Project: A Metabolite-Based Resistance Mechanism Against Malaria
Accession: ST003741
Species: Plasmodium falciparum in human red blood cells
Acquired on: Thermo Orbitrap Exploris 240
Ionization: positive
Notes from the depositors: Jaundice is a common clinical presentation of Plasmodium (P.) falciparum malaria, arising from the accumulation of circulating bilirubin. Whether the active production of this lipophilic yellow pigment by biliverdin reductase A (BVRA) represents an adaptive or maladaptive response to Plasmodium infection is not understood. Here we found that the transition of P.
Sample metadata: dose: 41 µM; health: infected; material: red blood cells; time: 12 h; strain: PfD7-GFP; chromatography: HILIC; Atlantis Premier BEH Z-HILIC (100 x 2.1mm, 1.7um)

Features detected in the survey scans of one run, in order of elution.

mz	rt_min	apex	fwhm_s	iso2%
190.9790	9.59	7.1e4	56	-
745.2705	9.60	5.7e5	6	-
756.2596	9.60	2.9e5	15	-
191.1023	9.60	1.1e5	5	-
81.9209	9.62	3.1e5	12	-
864.3196	9.63	6.0e5	9	-
302.1139	9.63	2.7e5	6	-
295.0249	9.63	2.2e5	6	-
856.3329	9.63	2.1e5	4	-
735.7781	9.63	2.0e5	10	-
74.0598	9.63	1.3e5	34	-
539.1170	9.65	3.8e5	13	-
239.0738	9.65	3.0e5	13	-
864.8212	9.65	3.0e5	6	-
119.3013	9.65	2.9e5	8	-
239.0604	9.66	4.0e5	9	-
239.1516	9.66	2.5e5	12	-
734.7780	9.68	4.7e5	10	-
239.1350	9.68	4.3e5	10	-
265.1018	9.68	4.1e5	15	-
774.2188	9.68	3.4e5	9	-
242.0981	9.68	3.3e5	11	-
83.0601	9.68	2.4e5	39	-
732.3286	9.68	1.9e5	7	-
854.3284	9.69	5.0e5	11	-
60.0274	9.69	1.7e5	9	-
99.0909	9.71	5.2e5	10	-
221.0949	9.71	3.1e5	12	-
759.3394	9.71	2.3e5	13	-
79.5899	9.71	2.2e5	9	-
503.2001	9.73	5.3e5	13	-
119.3019	9.73	4.3e5	7	-
481.1952	9.73	4.1e5	8	-
99.0897	9.73	2.9e5	11	-
237.0901	9.73	2.6e5	10	-
81.9765	9.73	2.0e5	12	-
312.1947	9.74	5.2e5	15	-
152.0366	9.74	4.6e5	5	-
846.8428	9.74	3.0e5	10	-
239.0767	9.76	4.2e5	11	-
760.3596	9.76	3.5e5	16	-
239.1392	9.76	2.6e5	12	-
185.9830	9.76	2.3e5	7	-
292.0170	9.76	1.8e5	10	-
543.1130	9.76	1.5e5	6	-
258.1093	9.77	3.6e5	11	-
521.2408	9.77	3.3e5	15	-
541.1139	9.77	2.8e5	13	-
285.1385	9.77	2.2e5	6	-
726.7912	9.77	1.8e5	10	-
745.2707	9.79	6.1e5	5	-
618.2345	9.79	5.5e5	3	-
286.1592	9.79	2.8e5	17	-
247.1283	9.79	2.4e5	5	-
501.1913	9.79	2.3e5	5	-
132.1016	9.80	4.8e5	52	-
759.2657	9.80	4.8e5	3	-
302.1139	9.80	2.5e5	5	-
194.1170	9.80	2.4e5	3	-
274.0916	9.80	1.4e5	10	-
283.0693	9.82	5.2e5	5	-
521.1675	9.82	4.1e5	4	-
102.1275	9.82	2.5e5	6	-
76.0391	9.82	2.4e5	7	-
83.0601	9.82	2.0e5	5	-
537.1413	9.82	2.0e5	4	-
298.1538	9.82	1.3e5	4	-
132.0765	9.82	1.2e5	4	-
261.1303	9.82	6.7e4	41	-
299.0432	9.83	3.2e5	5	-
88.0754	9.83	2.7e5	12	-
72.0806	9.83	2.7e5	13	-
64.0156	9.83	2.5e5	16	-
184.1804	9.83	2.5e5	5	-
279.6856	9.83	2.0e5	15	-
406.1312	9.85	1.7e5	6	-
97.0758	9.85	9.0e4	150	-
438.3781	9.85	6.9e4	265	-
118.0860	9.86	4.9e5	6	-
115.1227	9.86	4.2e5	7	-
130.1587	9.86	3.0e5	13	-
102.1274	9.86	2.6e5	5	-
129.1020	9.86	2.3e5	44	-
146.1649	9.88	5.1e5	6	-
113.1071	9.88	5.0e5	9	-
368.2190	9.88	9.7e4	7	-
145.1697	9.88	6.8e4	66	-
130.0496	9.90	5.2e5	3	-
184.1805	9.90	2.8e5	143	-
305.3026	9.90	2.0e5	340	-
210.1961	9.90	1.1e5	131	-
247.1082	9.91	4.7e5	15	-
194.1171	9.91	4.2e5	24	-
115.1227	9.91	3.8e5	9	-
76.0391	9.91	3.0e5	5	-
83.0601	9.91	1.7e5	6	-
312.1906	9.91	7.6e4	5	-
118.0860	9.93	5.0e5	19	-
203.2226	9.93	2.8e5	19	-
154.1335	9.93	2.0e5	13	-
